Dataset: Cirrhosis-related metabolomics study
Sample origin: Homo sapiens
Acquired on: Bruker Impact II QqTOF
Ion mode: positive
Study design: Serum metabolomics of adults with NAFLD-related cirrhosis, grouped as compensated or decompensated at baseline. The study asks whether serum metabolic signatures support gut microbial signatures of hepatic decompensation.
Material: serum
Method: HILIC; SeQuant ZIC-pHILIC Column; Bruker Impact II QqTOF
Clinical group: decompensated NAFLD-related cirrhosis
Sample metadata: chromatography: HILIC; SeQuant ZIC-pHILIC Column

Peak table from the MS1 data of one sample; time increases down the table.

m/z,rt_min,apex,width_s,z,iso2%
246.212,9.56,2.3e5,9,-,-
198.102,9.56,1.3e5,14,1,2
229.160,9.56,1.6e4,9,-,-
144.106,9.56,7.8e3,12,-,-
85.031,9.56,5.1e3,14,-,-
129.106,9.56,4.7e3,15,-,-
603.800,9.56,4.6e3,9,-,-
181.095,9.56,3.9e3,14,-,-
194.123,9.56,3.9e3,9,-,-
314.348,9.56,3.9e3,9,-,-
141.070,9.56,3.5e3,9,-,-
298.352,9.56,2.8e3,9,-,-
103.042,9.56,2.5e3,20,-,-
162.081,9.61,5.5e3,11,-,-
143.122,9.61,2.5e3,18,-,-
104.110,9.65,3.2e5,9,-,-
132.081,9.65,1.1e5,11,-,-
132.070,9.65,8.3e4,11,1,-
86.063,9.65,3.0e3,17,-,-
129.070,9.75,1.9e5,14,1,1
83.063,9.75,8.6e3,12,-,-
383.122,9.75,6.4e3,20,1,-
203.058,9.80,2.0e4,18,1,-
166.058,9.80,1.4e4,15,-,-
152.042,9.80,3.9e3,12,-,-
126.106,9.80,3.1e3,12,-,-
90.058,9.85,2.0e5,12,1,-
180.091,9.85,5.4e4,15,-,-
163.065,9.85,2.8e4,15,1,-
145.054,9.85,1.5e4,15,1,-
270.124,9.85,1.2e4,12,-,-
127.043,9.85,4.4e3,15,-,-
134.085,9.90,2.1e4,12,-,-
116.074,9.90,4.1e3,18,-,-
169.040,9.95,8.4e4,12,1,-
212.100,9.95,6.3e3,21,-,-
120.069,10.00,1.5e5,15,1,-
102.058,10.00,2.6e4,12,1,-
74.063,10.00,2.5e4,12,-,-
190.123,10.05,6.1e3,11,-,-
131.121,10.09,3.5e3,11,-,-
169.063,10.13,1.0e4,11,-,-
293.151,10.18,4.6e3,12,1,-
205.134,10.18,3.4e3,8,-,-
147.080,10.23,1.4e6,10,1,1
130.054,10.23,8.4e5,13,1,1
84.047,10.23,4.2e4,13,1,-
118.065,10.23,3.4e4,13,1,-
101.074,10.23,3.1e4,13,1,-
658.074,10.29,8.6e3,18,1,107
603.073,10.29,5.2e3,18,-,-
229.124,10.29,4.2e3,13,1,-
791.581,10.29,3.5e3,15,-,-
497.067,10.29,3.4e3,18,-,-
795.575,10.29,3.3e3,18,1,40
553.066,10.29,2.6e3,15,-,-
76.042,10.34,2.2e4,12,-,-
713.074,10.34,2.0e4,21,1,80
711.078,10.34,1.7e4,21,1,-
607.068,10.34,1.2e4,15,1,51
605.071,10.34,1.1e4,18,-,-
717.069,10.34,8.2e3,18,1,41
709.081,10.34,8.1e3,18,1,-
606.071,10.34,7.3e3,15,-,-
198.102,10.34,5.9e3,30,-,-
662.067,10.34,5.9e3,18,-,-
604.073,10.34,4.8e3,18,-,-
656.078,10.34,4.6e3,18,-,-
792.579,10.34,4.2e3,15,-,-
793.577,10.34,4.1e3,15,-,-
499.063,10.34,4.1e3,18,1,68
794.577,10.34,4.0e3,15,-,-
664.066,10.34,3.6e3,18,-,-
177.048,10.34,3.2e3,18,-,-
446.060,10.34,2.8e3,18,-,-
179.045,10.34,2.6e3,18,-,-
126.026,10.39,2.6e4,15,-,-
219.103,10.39,1.4e4,9,-,-
137.075,10.39,1.2e4,12,1,-
552.067,10.39,3.2e3,15,-,-
133.065,10.49,8.1e4,15,1,-
87.058,10.49,9.6e3,15,-,-
116.038,10.49,5.7e3,15,-,-
115.090,10.49,5.3e3,15,-,-
176.107,10.54,4.0e5,12,1,1
159.081,10.54,2.9e5,12,1,1
113.074,10.54,1.9e4,12,-,-
116.074,10.54,5.0e3,18,-,-
70.068,10.54,3.9e3,15,-,-
155.047,10.54,3.9e3,18,-,-
114.059,10.54,3.4e3,15,-,-
130.101,10.54,3.2e3,15,-,-
88.043,10.54,3.2e3,24,-,-
175.076,10.54,3.1e3,15,-,-
133.101,10.54,3.1e3,15,-,-
148.065,10.59,3.0e5,12,1,-
102.058,10.59,2.8e4,12,-,-
84.047,10.59,1.3e4,12,-,-
170.047,10.59,4.0e3,9,-,-
106.053,10.64,3.3e4,15,-,-
